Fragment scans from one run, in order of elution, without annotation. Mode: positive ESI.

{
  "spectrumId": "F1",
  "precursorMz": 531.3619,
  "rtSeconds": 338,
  "m_z": [153.1286, 179.1418, 171.1393, 137.1338, 161.1322, 135.1209, 95.0877, 172.1420, 123.0838, 138.1424, 181.1585, 511.3322, 133.1021, 162.1392, 111.1206, 121.1048, 199.1731, 242.1620, 85.0332, 115.0723, 97.1003, 186.0522, 163.1405, 107.0887, 119.0930, 81.0743, 109.0947, 154.1360, 164.1501, 189.1498, 309.3223, 380.2046, 129.0955, 134.1040, 180.1492, 270.1866],
  "ab": [100, 35, 35, 32, 29, 21, 16, 12, 10, 9, 9, 9, 7, 7, 6, 6, 5, 5, 5, 5, 4, 4, 4, 4, 4, 4, 4, 4, 4, 3, 3, 3, 3, 3, 3, 3]
}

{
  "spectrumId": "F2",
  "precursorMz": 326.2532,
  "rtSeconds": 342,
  "m_z": [172.0761, 159.0705, 184.0771, 160.0761, 185.0786, 198.0911, 284.1689, 146.0200, 147.0308, 170.0909, 168.0686, 173.0541, 225.0191, 225.2008, 120.0409, 175.0646, 74.9647, 186.0924, 145.0512, 121.1047, 245.1019, 203.1105, 268.1683, 297.1685, 190.0291, 200.0787, 255.1368, 233.1224, 236.0512, 263.1194, 273.1493, 180.0513, 286.1311, 111.0265, 274.1193, 227.1468],
  "ab": [100, 86, 67, 35, 31, 15, 13, 12, 12, 12, 11, 11, 10, 10, 10, 9, 9, 9, 9, 8, 8, 8, 8, 8, 7, 7, 7, 7, 7, 7, 7, 7, 7, 6, 6, 6]
}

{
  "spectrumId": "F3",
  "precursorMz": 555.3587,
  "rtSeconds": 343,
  "m_z": [409.2907, 357.1867, 211.1321, 313.0957, 239.1600, 410.2997, 385.2152, 212.1358, 553.3392, 227.0889, 358.2007, 411.2057, 437.2156, 264.1851, 188.0657, 451.2194, 169.0409, 300.2970, 197.0969, 284.1611, 238.1415, 314.0821, 407.2882, 507.3723, 213.8591, 229.1587, 275.1119, 87.0431, 384.2100, 467.2695, 538.3556, 115.0379, 257.1742, 286.1955, 302.1112, 342.3090],
  "ab": [100, 80, 68, 30, 24, 23, 18, 12, 12, 10, 10, 9, 9, 8, 8, 7, 7, 7, 7, 7, 7, 7, 7, 7, 6, 6, 6, 6, 6, 6, 6, 6, 6, 6, 6, 6]
}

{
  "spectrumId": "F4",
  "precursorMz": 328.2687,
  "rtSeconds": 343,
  "m_z": [328.2642, 326.2492, 159.0703, 326.3799, 172.0784, 184.0731, 160.0840, 270.1863, 198.0909, 173.0881, 185.0941, 191.0759, 177.0604, 308.2130, 187.0880, 227.1019, 237.1196, 303.1869, 153.0184, 186.0962, 235.1508, 203.0648, 167.0782, 229.1587, 325.2616, 124.9647, 245.0717, 189.0811, 231.0854, 325.1696, 201.0805, 221.1062, 278.1440, 249.1448, 161.0775, 305.1157],
  "ab": [100, 32, 19, 15, 12, 9, 8, 7, 7, 6, 5, 5, 5, 4, 4, 4, 4, 4, 4, 4, 4, 4, 3, 3, 3, 3, 3, 3, 3, 3, 3, 3, 3, 3, 2, 2]
}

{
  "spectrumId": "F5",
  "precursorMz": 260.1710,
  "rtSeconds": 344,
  "m_z": [175.0644, 130.0676, 162.0578, 176.0695, 188.0705, 243.1845, 246.1797, 230.1536, 134.0596, 147.0692, 163.0574, 244.1695, 186.1215, 258.1386],
  "ab": [100, 24, 21, 17, 15, 10, 10, 10, 9, 9, 8, 8, 7, 7]
}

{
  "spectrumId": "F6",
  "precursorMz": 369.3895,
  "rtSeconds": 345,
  "m_z": [324.3267, 325.3290, 352.2747, 176.1455, 172.0724, 280.3167, 324.9052, 269.1918, 322.7453],
  "ab": [100, 48, 7, 6, 5, 5, 4, 4, 4]
}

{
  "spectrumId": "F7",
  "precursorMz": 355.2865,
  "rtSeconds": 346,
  "m_z": [172.0732, 187.0966, 159.0669, 352.2602, 280.1886, 72.0791, 242.1517, 198.1026, 301.1148, 185.0880, 324.3131, 335.2929],
  "ab": [100, 40, 38, 34, 24, 23, 23, 18, 16, 14, 12, 12]
}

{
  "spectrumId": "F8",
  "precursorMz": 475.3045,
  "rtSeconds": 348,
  "m_z": [251.0467, 307.1110, 363.1727, 252.0556, 364.1683, 297.1901, 162.1389, 226.8391, 308.1274, 175.0001, 381.1864, 287.1883, 214.1387, 324.0555, 175.0643, 227.1080, 231.0925, 365.1472, 419.2462, 455.2993, 307.2556],
  "ab": [100, 48, 36, 16, 12, 11, 10, 9, 9, 9, 9, 8, 7, 7, 7, 6, 5, 5, 5, 5, 5]
}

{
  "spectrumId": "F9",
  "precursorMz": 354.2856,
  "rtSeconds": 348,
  "m_z": [352.2625, 159.0634, 172.0783, 284.2004, 228.1406, 160.0769, 183.0644, 186.0818, 331.2435, 169.0945, 253.2056, 294.3181, 338.0414, 198.0975, 338.2640, 226.1256, 229.1393, 270.1862, 227.1272],
  "ab": [100, 85, 81, 60, 45, 35, 35, 33, 33, 30, 30, 30, 29, 28, 26, 24, 24, 24, 23]
}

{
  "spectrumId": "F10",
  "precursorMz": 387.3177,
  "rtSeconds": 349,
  "m_z": [324.3276, 325.3284, 153.1304, 135.1196, 163.1441, 326.3394, 81.0719, 181.1647, 136.1247, 304.2091, 83.0465],
  "ab": [100, 24, 11, 6, 6, 5, 5, 4, 4, 3, 3]
}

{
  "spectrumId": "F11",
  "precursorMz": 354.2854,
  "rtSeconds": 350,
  "m_z": [354.2826, 172.0788, 352.2632, 186.0861, 284.2043, 173.0799, 159.0673, 256.1763, 228.1373, 242.1520, 215.1288, 156.9783, 187.1044, 283.2702, 183.0129, 202.1034, 285.1830, 312.2776, 166.0912, 227.0603],
  "ab": [100, 40, 12, 11, 10, 9, 8, 8, 7, 5, 5, 4, 4, 4, 3, 3, 3, 3, 3, 3]
}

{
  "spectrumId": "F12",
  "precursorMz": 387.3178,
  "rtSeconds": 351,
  "m_z": [324.3281, 325.3311, 153.1290, 181.1577, 163.1470, 95.0854, 135.1170, 199.1689, 326.3257],
  "ab": [100, 29, 10, 6, 6, 4, 4, 4, 3]
}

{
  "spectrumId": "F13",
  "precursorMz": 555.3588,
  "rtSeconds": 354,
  "m_z": [409.2880, 357.1945, 340.3232, 410.2859, 211.1278, 385.2232, 341.3276, 286.1795, 149.1245, 172.0746, 327.1078, 284.0961, 283.2655, 169.0446, 302.0804, 300.2313, 288.2014, 288.9730, 319.1627, 247.1161, 308.1565, 314.1041, 355.1273, 189.1684, 270.1815, 382.2818, 274.9951, 289.2114, 315.0990, 326.1122, 553.3506, 167.0779, 281.1386, 379.1353, 225.1045, 229.1390],
  "ab": [100, 98, 53, 49, 44, 39, 33, 24, 24, 23, 23, 22, 22, 20, 20, 20, 18, 18, 18, 18, 18, 17, 17, 16, 16, 16, 16, 16, 16, 16, 15, 14, 14, 14, 13, 13]
}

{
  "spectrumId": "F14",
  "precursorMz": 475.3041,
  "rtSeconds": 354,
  "m_z": [307.1125, 363.1730, 251.0461, 308.1135, 364.1772, 252.0541, 228.1174, 278.6965, 255.1259, 237.1290, 303.1863, 91.0546, 288.9947, 250.9643],
  "ab": [100, 68, 63, 22, 18, 16, 13, 12, 10, 8, 8, 8, 8, 4]
}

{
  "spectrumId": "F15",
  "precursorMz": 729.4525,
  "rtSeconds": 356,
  "m_z": [437.3228, 315.1070, 583.3801, 419.2319, 363.1676, 438.3251, 307.1042, 531.2726, 584.3770, 455.3127, 476.2628, 239.1624, 385.2039, 295.1824, 252.0607, 397.2692, 191.1110, 316.0844, 531.0151, 261.1477, 532.2643, 300.0758, 333.1212, 420.2509, 169.0530, 529.0194, 387.3587, 415.2677, 513.2610, 377.3009, 497.3001, 334.1266, 475.2966, 490.3595],
  "ab": [100, 97, 78, 77, 66, 62, 52, 35, 33, 30, 29, 28, 24, 23, 22, 22, 22, 22, 22, 21, 20, 19, 19, 19, 18, 18, 17, 17, 17, 17, 16, 15, 15, 14]
}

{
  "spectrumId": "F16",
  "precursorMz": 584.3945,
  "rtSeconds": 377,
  "m_z": [584.3869, 368.3482, 385.2138, 437.3304, 353.2805, 566.4064, 327.0884, 170.1738, 296.2020, 530.3400, 270.1862, 373.2757, 438.3311, 239.1604, 284.1718, 355.2720, 272.2016, 313.0887, 315.2466, 169.0531, 386.2182, 239.0867, 166.0910, 357.2090, 481.2840, 565.3663, 250.7773, 256.1352, 487.3017, 298.1887, 369.3532, 439.3754],
  "ab": [100, 39, 29, 19, 15, 13, 13, 12, 12, 12, 11, 11, 11, 11, 11, 11, 10, 10, 10, 9, 9, 9, 9, 9, 9, 9, 8, 7, 7, 7, 5, 5]
}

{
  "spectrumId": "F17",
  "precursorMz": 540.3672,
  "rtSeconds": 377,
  "m_z": [139.1174, 510.1901, 360.0335, 170.1904, 251.2317, 422.2332, 453.2616, 151.1476, 538.1189, 107.0860, 201.1618, 500.7321, 275.1119, 537.3658, 280.7971, 441.3715, 538.3860],
  "ab": [100, 78, 73, 64, 58, 58, 56, 53, 53, 47, 47, 47, 44, 44, 42, 42, 36]
}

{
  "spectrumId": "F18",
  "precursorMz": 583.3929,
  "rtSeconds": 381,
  "m_z": [368.3546, 437.3185, 239.1548, 369.3652, 311.2917, 385.2254, 187.0619, 394.3633, 438.3186, 286.1848, 471.2687, 97.0625, 129.1171, 197.1053, 216.1208, 280.1888, 300.0983, 424.3185, 287.1958, 357.2168, 368.2438, 240.1582, 327.2996, 312.2886, 314.0821, 521.3220, 123.1182, 174.0623, 563.3677, 581.3696, 270.1839, 296.1911, 288.2047],
  "ab": [100, 51, 38, 30, 28, 28, 19, 17, 14, 14, 11, 11, 10, 10, 10, 10, 10, 9, 9, 9, 9, 9, 9, 8, 8, 8, 8, 8, 8, 8, 7, 7, 7]
}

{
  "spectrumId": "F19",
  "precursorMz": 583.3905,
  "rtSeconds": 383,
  "m_z": [583.3877, 368.3488, 311.2979, 385.2185, 286.1780, 357.1870, 369.3587, 437.3282, 329.3205, 438.3271, 296.2019, 187.0618, 229.1490, 507.8172, 302.1726, 267.1870, 239.1652, 301.2116, 272.2016, 159.0694, 564.9570, 256.2372, 387.2297, 307.2178, 123.1190, 169.0365, 287.1775, 320.1204, 260.1599, 297.2120, 300.6947, 211.1311, 283.2377, 244.1488, 268.1992, 441.3105],
  "ab": [100, 78, 53, 53, 35, 32, 32, 30, 24, 22, 21, 18, 18, 18, 18, 16, 15, 14, 14, 13, 13, 12, 12, 12, 11, 11, 11, 11, 11, 11, 11, 11, 11, 10, 10, 10]
}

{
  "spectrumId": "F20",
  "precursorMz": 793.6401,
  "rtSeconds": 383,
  "m_z": [250.1796, 221.1766, 266.1744, 222.1811, 251.1856, 178.1214, 362.3052, 406.2886, 206.1501, 220.1670, 248.1613, 267.1776, 81.0197, 164.1046, 408.3130, 136.0744, 137.0875, 236.1645, 192.1346],
  "ab": [100, 77, 36, 16, 12, 11, 10, 10, 9, 9, 7, 7, 5, 4, 4, 4, 4, 4, 3]
}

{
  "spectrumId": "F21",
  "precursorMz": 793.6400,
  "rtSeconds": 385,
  "m_z": [250.1796, 221.1761, 266.1717, 178.1219, 222.1810, 220.1674, 251.1798, 248.1643, 164.1066, 206.1545, 192.1372, 362.2995, 94.0284, 150.0922, 81.0201, 165.1117, 207.1543, 267.1807, 236.1635, 599.7002, 437.3418, 540.2944],
  "ab": [100, 82, 27, 23, 16, 14, 13, 10, 9, 8, 7, 7, 6, 6, 4, 4, 4, 4, 4, 3, 3, 3]
}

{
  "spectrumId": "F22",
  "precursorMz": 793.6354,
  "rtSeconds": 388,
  "m_z": [221.1760, 250.1792, 266.1754, 251.1850, 206.1515, 222.1813, 178.1175, 362.3007, 192.1370, 220.1699, 81.0209, 150.0885, 164.1053, 95.0385, 249.1724],
  "ab": [100, 72, 23, 16, 13, 12, 10, 9, 9, 9, 8, 8, 4, 4, 4]
}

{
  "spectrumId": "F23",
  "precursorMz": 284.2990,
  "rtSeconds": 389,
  "m_z": [284.2972, 186.0560, 175.0657, 226.0962, 282.1605, 227.1058, 214.2132, 107.0529, 183.0678, 93.0647, 172.0809, 111.0800, 139.1098, 157.1378, 95.0882, 242.2508, 188.0735, 71.0868, 189.0809, 201.0777, 136.1190, 159.0612, 247.2566, 159.1577, 172.1751, 196.0773, 210.1373, 135.1256, 215.0910, 122.9704, 149.1324, 176.0649, 198.0907, 202.0939, 213.1138, 88.0808],
  "ab": [100, 35, 17, 14, 9, 8, 6, 6, 6, 4, 4, 4, 4, 4, 4, 4, 3, 3, 3, 3, 3, 3, 3, 3, 3, 3, 3, 3, 3, 3, 3, 3, 3, 3, 3, 2]
}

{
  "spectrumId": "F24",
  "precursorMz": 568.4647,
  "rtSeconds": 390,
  "m_z": [284.2977, 368.3514, 294.0593, 295.0677, 265.2546, 285.3055, 311.2965, 394.3778, 369.3533, 163.1468, 149.1293, 266.0738, 109.1005, 191.1903, 129.0880, 568.4580, 69.0700, 266.2591, 298.2898, 322.3022, 93.0728, 174.1294, 200.1144, 107.0859, 302.1774, 289.1033, 247.2550, 139.1098, 286.1787, 427.2379, 451.2280, 102.0931, 244.0797, 147.1155, 326.1701, 399.0498],
  "ab": [100, 63, 30, 22, 21, 17, 16, 12, 12, 11, 11, 9, 9, 8, 8, 8, 8, 7, 7, 7, 7, 7, 7, 7, 7, 6, 6, 6, 6, 6, 6, 6, 6, 5, 5, 5]
}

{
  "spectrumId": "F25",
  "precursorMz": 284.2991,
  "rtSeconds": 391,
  "m_z": [284.2965, 226.0994, 186.0572, 175.0601, 282.1619, 88.0765, 227.1046, 183.0688, 146.0628, 201.0772, 154.0690, 120.0593, 186.1814, 107.0552, 153.1289, 188.0682, 134.0597, 151.1869, 119.0860, 174.0340, 159.0695, 180.0843, 214.1576, 203.0922, 93.0668, 108.0621, 162.0606, 184.0784, 187.0613, 97.0625, 95.0883, 106.0530, 172.1670, 177.1623, 200.0786, 130.0677],
  "ab": [100, 61, 29, 18, 17, 12, 10, 8, 8, 7, 7, 6, 6, 6, 6, 5, 5, 4, 4, 4, 4, 4, 4, 4, 4, 3, 3, 3, 3, 3, 3, 3, 3, 3, 3, 3]
}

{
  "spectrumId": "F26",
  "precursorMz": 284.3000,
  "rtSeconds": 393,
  "m_z": [284.2965, 226.0980, 186.0545, 175.0632, 282.1613, 123.0820, 174.0549, 227.0989, 188.0709, 266.1285, 242.2447, 88.0748, 116.1092, 146.0620, 135.1168, 102.0930, 108.0537, 119.0844, 214.2170, 74.0622, 266.2920, 267.2915, 93.0666, 158.1527, 186.1821, 252.1049, 79.0528, 147.0768, 171.0978, 183.0707, 184.0660, 200.0692, 172.1750, 198.0817, 97.0624, 106.0528],
  "ab": [100, 30, 26, 12, 9, 6, 6, 6, 6, 6, 5, 5, 4, 4, 4, 4, 4, 3, 3, 3, 3, 3, 3, 3, 3, 2, 2, 2, 2, 2, 2, 2, 2, 2, 2, 2]
}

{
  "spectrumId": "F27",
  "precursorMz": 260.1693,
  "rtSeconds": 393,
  "m_z": [175.0623, 146.0582, 186.0646, 188.0677, 147.0678, 258.1443, 176.0658, 173.0795, 161.0449, 187.0529],
  "ab": [100, 64, 57, 57, 53, 39, 29, 26, 22, 22]
}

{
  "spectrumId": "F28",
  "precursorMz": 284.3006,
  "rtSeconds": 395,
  "m_z": [186.0563, 175.0658, 202.0904, 226.1016, 147.0663, 188.0669, 282.1652, 214.0854, 107.0791, 116.1065, 187.0660, 128.0470, 111.0865, 120.0613, 172.1696, 244.1289, 114.9624, 135.1018, 142.0645, 183.0812, 160.9880, 102.0864, 83.0520, 161.0770, 176.0689, 119.0925, 196.1037, 200.0641],
  "ab": [100, 47, 36, 27, 20, 17, 17, 13, 13, 13, 12, 11, 11, 11, 9, 9, 9, 9, 9, 9, 9, 8, 8, 8, 8, 7, 6, 6]
}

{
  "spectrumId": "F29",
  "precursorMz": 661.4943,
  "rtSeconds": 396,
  "m_z": [661.4850, 386.2320, 495.2543, 286.1730, 385.2254, 545.9676, 150.0989, 317.2293, 352.2140, 335.1286, 377.2927, 149.1399, 240.2306, 279.1858, 301.2025, 288.1821, 519.3138, 322.0154, 374.9760, 381.2476, 473.4143],
  "ab": [100, 18, 12, 9, 9, 9, 8, 8, 8, 8, 8, 7, 7, 7, 7, 7, 7, 6, 6, 6, 5]
}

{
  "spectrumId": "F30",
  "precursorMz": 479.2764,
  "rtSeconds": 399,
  "m_z": [422.7050, 439.3251, 476.3188, 407.8329, 93.0729, 269.0977, 352.2031, 250.1953, 348.1952, 402.2014, 443.3020, 116.0520],
  "ab": [100, 83, 52, 48, 47, 42, 40, 38, 37, 37, 33, 32]
}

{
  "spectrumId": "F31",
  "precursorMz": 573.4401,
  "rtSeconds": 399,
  "m_z": [573.4343, 286.1847, 314.2063, 85.0977, 209.1131, 537.3449, 543.3809, 496.4197, 329.1125, 420.4147, 300.0872, 314.1046, 316.2321, 332.1142, 471.4900, 211.1050, 401.2177, 527.4230, 345.1333, 378.3048, 570.3332, 312.1984, 318.2984, 385.2293, 175.0728, 242.0824, 374.1630, 387.2461, 258.1488, 276.1596],
  "ab": [100, 20, 9, 8, 7, 7, 7, 7, 7, 7, 6, 6, 6, 6, 6, 6, 6, 6, 6, 6, 6, 6, 5, 5, 5, 5, 5, 5, 5, 5]
}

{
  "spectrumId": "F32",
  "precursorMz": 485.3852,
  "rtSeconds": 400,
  "m_z": [485.3824, 259.1124, 158.0741, 295.1827, 482.3478, 235.1899, 171.0980, 191.1023, 244.2691, 363.3551, 383.1678, 483.3419, 415.2941, 343.2885, 482.4808, 211.0533, 345.1688],
  "ab": [100, 11, 11, 11, 10, 10, 9, 9, 8, 7, 7, 7, 6, 6, 6, 6, 6]
}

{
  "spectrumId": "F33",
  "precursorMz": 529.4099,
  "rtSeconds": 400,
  "m_z": [529.4058, 270.1863, 233.8234, 159.0694, 385.2372, 274.1401, 491.3343, 378.3420, 462.3172, 163.0899, 312.2097, 199.1689, 272.2017, 487.4143, 357.2090],
  "ab": [100, 11, 9, 8, 7, 6, 6, 6, 5, 5, 5, 5, 5, 5, 5]
}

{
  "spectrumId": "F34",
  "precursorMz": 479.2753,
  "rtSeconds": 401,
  "m_z": [439.3255, 440.3241, 451.2830, 379.2728, 364.2065, 463.2501, 197.0697, 476.5002, 174.1213, 256.1763, 408.0264, 435.2534, 476.3610],
  "ab": [100, 85, 83, 77, 62, 57, 53, 51, 45, 45, 45, 43, 40]
}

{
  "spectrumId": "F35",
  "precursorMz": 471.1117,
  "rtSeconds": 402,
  "m_z": [172.1165, 116.0558, 368.3542, 286.0397, 235.1608, 469.5133, 471.1137, 274.1826, 310.3319, 311.3208, 252.0510, 330.3281, 288.0244, 316.1303, 428.3725, 84.0895, 358.3186, 268.0221, 469.3614, 267.1567, 277.1671, 418.2744, 427.1992, 468.4642, 300.0543, 300.1868, 363.1732, 373.1284, 468.3481],
  "ab": [100, 23, 21, 16, 13, 13, 13, 11, 9, 9, 9, 9, 8, 8, 8, 7, 7, 7, 7, 7, 7, 7, 7, 7, 7, 6, 6, 6, 5]
}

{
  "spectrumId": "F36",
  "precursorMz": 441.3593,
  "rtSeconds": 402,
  "m_z": [399.2590, 401.2901, 217.1811, 361.2929, 403.3020, 438.4041, 371.2961, 84.0836, 155.1548, 225.1721, 425.2900, 380.3908, 221.1349, 375.2738],
  "ab": [100, 71, 56, 56, 51, 46, 44, 43, 43, 43, 40, 33, 32, 30]
}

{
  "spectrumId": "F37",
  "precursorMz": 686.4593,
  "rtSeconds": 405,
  "m_z": [166.0884, 177.1115, 286.1850, 466.2733, 78.0869, 549.5952, 482.4460, 176.0697, 425.3174, 683.4760, 283.1737, 507.4159, 523.2745, 441.3319, 643.9288, 123.1192, 305.1660, 469.3477, 567.3087],
  "ab": [100, 61, 51, 49, 46, 44, 43, 39, 39, 36, 33, 33, 32, 29, 29, 28, 28, 26, 26]
}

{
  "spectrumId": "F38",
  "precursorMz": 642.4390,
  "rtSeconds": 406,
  "m_z": [642.4311, 144.0779, 251.8184, 639.5049, 269.1190, 494.3490, 311.2872, 361.2324, 293.7393, 640.5129, 268.0326, 272.1810, 289.1906, 360.3607, 441.2917, 286.1892, 117.0982, 358.8135, 633.2656, 470.3701, 113.1386, 333.0911, 449.2948, 471.0339, 288.1972],
  "ab": [100, 16, 16, 16, 14, 11, 11, 10, 10, 10, 9, 9, 9, 9, 9, 8, 8, 8, 8, 8, 7, 7, 7, 7, 7]
}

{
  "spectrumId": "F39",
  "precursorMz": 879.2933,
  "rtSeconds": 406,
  "m_z": [471.1057, 473.1023, 172.1164, 472.1078, 474.1036, 116.0540],
  "ab": [100, 40, 21, 15, 8, 5]
}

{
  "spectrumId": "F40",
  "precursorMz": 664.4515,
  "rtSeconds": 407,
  "m_z": [439.2011, 383.1360, 551.3321, 495.2670, 496.2878, 552.3270, 607.3839, 89.0586, 419.7482, 288.1996, 312.2907, 303.1756, 188.1093, 286.1800, 456.3471, 611.3224, 298.2018, 429.2562, 553.3213, 388.8280, 384.1265, 515.3572, 608.4036, 333.1836, 441.2168, 458.3100, 623.4223, 85.0918, 599.9343, 177.1027, 289.0058, 307.1060, 445.2903, 221.1345, 320.3599, 483.3557],
  "ab": [100, 97, 74, 55, 52, 50, 36, 26, 26, 26, 25, 23, 23, 23, 23, 23, 21, 21, 21, 19, 17, 17, 16, 15, 15, 15, 15, 14, 14, 13, 13, 13, 13, 13, 13, 13]
}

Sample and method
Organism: Pseudomonas aeruginosa
Mass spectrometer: microTOF LC
Study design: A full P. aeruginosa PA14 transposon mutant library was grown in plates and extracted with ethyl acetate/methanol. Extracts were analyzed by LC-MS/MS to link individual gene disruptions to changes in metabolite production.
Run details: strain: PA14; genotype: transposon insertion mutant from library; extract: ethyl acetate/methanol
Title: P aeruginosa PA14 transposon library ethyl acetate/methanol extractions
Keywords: proteomics
